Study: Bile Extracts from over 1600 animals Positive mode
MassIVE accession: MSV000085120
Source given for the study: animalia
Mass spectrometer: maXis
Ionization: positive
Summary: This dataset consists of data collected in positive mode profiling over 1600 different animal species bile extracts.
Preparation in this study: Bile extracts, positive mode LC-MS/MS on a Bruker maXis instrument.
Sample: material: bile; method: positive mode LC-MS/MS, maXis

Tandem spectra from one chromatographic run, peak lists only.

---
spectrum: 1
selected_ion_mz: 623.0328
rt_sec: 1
masses: [331.9549, 393.9695, 415.9713, 455.9860, 475.9911, 477.9896, 540.0080, 541.0109, 558.0184, 623.0305]
heights: [13, 23, 13, 19, 20, 37, 100, 13, 33, 95]

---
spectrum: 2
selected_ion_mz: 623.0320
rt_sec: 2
masses: [331.9524, 393.9707, 413.9783, 415.9725, 455.9865, 475.9932, 477.9894, 540.0068, 558.0151, 623.0311]
heights: [13, 24, 15, 15, 20, 24, 44, 100, 32, 96]

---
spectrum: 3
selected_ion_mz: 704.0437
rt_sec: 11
masses: [267.1121, 339.2266, 421.8038, 465.0158, 602.0200, 644.0134, 645.0034]
heights: [5, 5, 5, 5, 12, 100, 18]

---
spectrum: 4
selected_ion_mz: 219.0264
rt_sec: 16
masses: [95.0639, 104.1076, 140.0799, 144.0708, 172.1126, 182.0921, 186.0852, 200.0594, 200.1057, 201.1067]
heights: [7, 100, 10, 6, 12, 5, 12, 7, 53, 9]

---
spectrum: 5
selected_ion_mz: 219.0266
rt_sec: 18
masses: [97.0283, 104.1074, 124.0899, 139.0724, 140.0780, 172.1094, 186.0879, 200.1050, 201.1071, 217.1157]
heights: [6, 100, 6, 11, 13, 8, 23, 68, 9, 8]

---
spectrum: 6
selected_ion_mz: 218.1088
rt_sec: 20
masses: [96.0465, 99.0518, 104.1070, 138.0658, 139.0737, 140.0822, 186.0866, 200.1008, 201.1056, 218.1127]
heights: [9, 8, 20, 9, 10, 8, 42, 100, 14, 89]

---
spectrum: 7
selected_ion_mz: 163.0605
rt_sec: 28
masses: [95.0496, 102.0914, 103.0535, 119.0575, 119.0774, 120.0794, 132.0573]
heights: [13, 6, 93, 5, 5, 100, 5]

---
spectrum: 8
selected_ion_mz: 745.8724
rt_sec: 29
masses: [116.0713, 132.1016, 133.0996, 233.0561, 360.9661, 361.9713]
heights: [4, 100, 7, 15, 82, 14]

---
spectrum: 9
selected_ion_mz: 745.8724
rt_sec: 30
masses: [116.0692, 132.1014, 133.1049, 233.0561, 360.8745, 360.9668, 361.9736]
heights: [6, 100, 8, 22, 4, 99, 12]

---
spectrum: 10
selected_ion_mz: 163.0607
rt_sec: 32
masses: [95.0467, 102.0913, 103.0223, 103.0541, 104.0290, 107.0528, 120.0805, 122.0762, 137.0107]
heights: [4, 13, 7, 70, 5, 9, 100, 4, 5]

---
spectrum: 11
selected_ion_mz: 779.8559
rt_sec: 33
masses: [120.0807, 121.0828, 149.0601, 166.0862, 167.0904, 233.0540, 360.9671, 361.9704, 636.7566]
heights: [87, 9, 7, 100, 8, 9, 49, 7, 4]

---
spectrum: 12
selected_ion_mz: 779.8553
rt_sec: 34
masses: [120.0805, 121.0834, 149.0571, 166.0865, 167.0893, 168.0804, 233.0553, 360.9665, 361.9698, 636.7673]
heights: [86, 7, 5, 100, 12, 5, 10, 50, 8, 5]

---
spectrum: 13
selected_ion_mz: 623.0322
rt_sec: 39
masses: [331.9553, 393.9693, 413.9794, 415.9719, 455.9867, 475.9911, 477.9894, 540.0066, 558.0223, 623.0327]
heights: [17, 28, 19, 16, 20, 27, 45, 100, 39, 93]

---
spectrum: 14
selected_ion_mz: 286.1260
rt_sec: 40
masses: [110.0741, 138.0228, 140.0806, 152.0563, 153.0446, 181.0980, 206.0947, 210.0849, 245.1156, 266.1157]
heights: [22, 10, 17, 100, 26, 13, 17, 12, 16, 11]

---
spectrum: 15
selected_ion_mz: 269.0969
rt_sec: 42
masses: [120.0801, 136.0552, 137.0456, 138.0506, 140.0762, 152.0587, 166.1168, 183.1507, 211.1434, 233.1162]
heights: [5, 5, 100, 6, 4, 11, 5, 22, 28, 5]

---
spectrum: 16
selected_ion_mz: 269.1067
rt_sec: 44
masses: [110.0708, 120.0821, 136.0588, 137.0462, 140.0806, 152.0555, 166.1246, 183.1488, 211.1471, 212.1491]
heights: [5, 5, 5, 100, 7, 17, 6, 14, 23, 6]

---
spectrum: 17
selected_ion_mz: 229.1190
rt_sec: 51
masses: [110.0693, 112.0519, 113.0558, 114.0655, 141.1064, 142.0839, 170.0581, 183.1120, 188.0671, 200.0997]
heights: [13, 15, 10, 100, 18, 14, 22, 10, 27, 14]

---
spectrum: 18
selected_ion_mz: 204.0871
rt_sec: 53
masses: [103.0376, 115.0536, 118.0649, 126.0553, 132.0804, 142.0667, 143.0737, 144.0781, 146.0600, 170.0608]
heights: [22, 15, 85, 14, 26, 25, 37, 35, 100, 30]

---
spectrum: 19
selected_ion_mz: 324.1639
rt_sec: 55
masses: [95.0481, 126.0528, 150.0552, 168.0680, 186.0761, 192.0743, 204.0853, 205.0900, 222.0972, 264.1058]
heights: [10, 22, 16, 30, 100, 12, 65, 11, 23, 20]

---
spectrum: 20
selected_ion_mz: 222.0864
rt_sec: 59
masses: [120.0838, 134.0619, 134.0951, 135.0612, 149.0242, 151.0831, 176.0766, 178.0716, 193.0963, 194.0836]
heights: [14, 100, 12, 17, 23, 11, 10, 23, 16, 12]

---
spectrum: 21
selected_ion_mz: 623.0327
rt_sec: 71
masses: [393.9697, 413.9766, 415.9757, 455.9895, 475.9939, 477.9910, 540.0058, 541.0107, 558.0185, 623.0319]
heights: [23, 16, 14, 24, 25, 41, 100, 13, 35, 85]

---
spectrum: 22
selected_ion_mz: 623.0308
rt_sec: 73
masses: [393.9704, 413.9779, 415.9739, 455.9873, 475.9933, 477.9900, 540.0070, 541.0109, 558.0170, 623.0321]
heights: [22, 18, 14, 23, 25, 41, 100, 13, 36, 90]

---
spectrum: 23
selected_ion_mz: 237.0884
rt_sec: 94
masses: [120.0441, 120.0834, 121.0304, 121.0514, 162.0559, 163.0617, 177.1091, 203.0445, 216.9752, 235.1084]
heights: [100, 5, 11, 9, 40, 5, 4, 5, 6, 5]

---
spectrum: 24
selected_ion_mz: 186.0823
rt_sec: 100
masses: [110.0706, 111.0724, 118.0625, 138.0570, 144.0843, 146.0641, 152.0845, 156.0757, 164.0831, 170.0593]
heights: [100, 14, 16, 10, 14, 7, 10, 31, 11, 10]

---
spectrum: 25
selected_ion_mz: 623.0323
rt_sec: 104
masses: [393.9689, 413.9780, 415.9727, 455.9878, 475.9953, 477.9898, 540.0058, 541.0032, 558.0182, 623.0333]
heights: [23, 14, 15, 20, 22, 40, 100, 12, 30, 91]

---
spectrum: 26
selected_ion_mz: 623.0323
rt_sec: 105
masses: [393.9713, 413.9742, 415.9695, 455.9881, 475.9933, 477.9906, 540.0050, 541.0048, 558.0200, 623.0327]
heights: [22, 17, 18, 19, 25, 46, 100, 14, 37, 90]

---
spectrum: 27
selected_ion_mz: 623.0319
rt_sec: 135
masses: [393.9703, 413.9754, 415.9736, 455.9856, 475.9917, 477.9901, 540.0076, 541.0084, 558.0161, 623.0322]
heights: [28, 18, 15, 22, 23, 39, 100, 14, 30, 89]

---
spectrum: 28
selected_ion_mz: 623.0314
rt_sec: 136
masses: [331.9529, 393.9702, 413.9813, 455.9855, 475.9933, 477.9887, 540.0065, 541.0047, 558.0163, 623.0315]
heights: [11, 26, 18, 16, 21, 41, 100, 12, 35, 87]

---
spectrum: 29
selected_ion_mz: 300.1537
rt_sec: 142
masses: [98.0937, 114.0670, 130.0883, 144.1015, 152.0457, 187.0684, 199.0696, 255.1317, 256.0862, 283.1317]
heights: [12, 9, 10, 100, 10, 15, 11, 10, 9, 10]

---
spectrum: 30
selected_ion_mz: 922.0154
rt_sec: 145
masses: [213.1294, 232.0587, 301.0741, 350.0363, 438.1034, 439.2107, 677.9668, 678.9080, 789.9890, 922.0142]
heights: [2, 1, 1, 1, 1, 1, 2, 1, 2, 100]
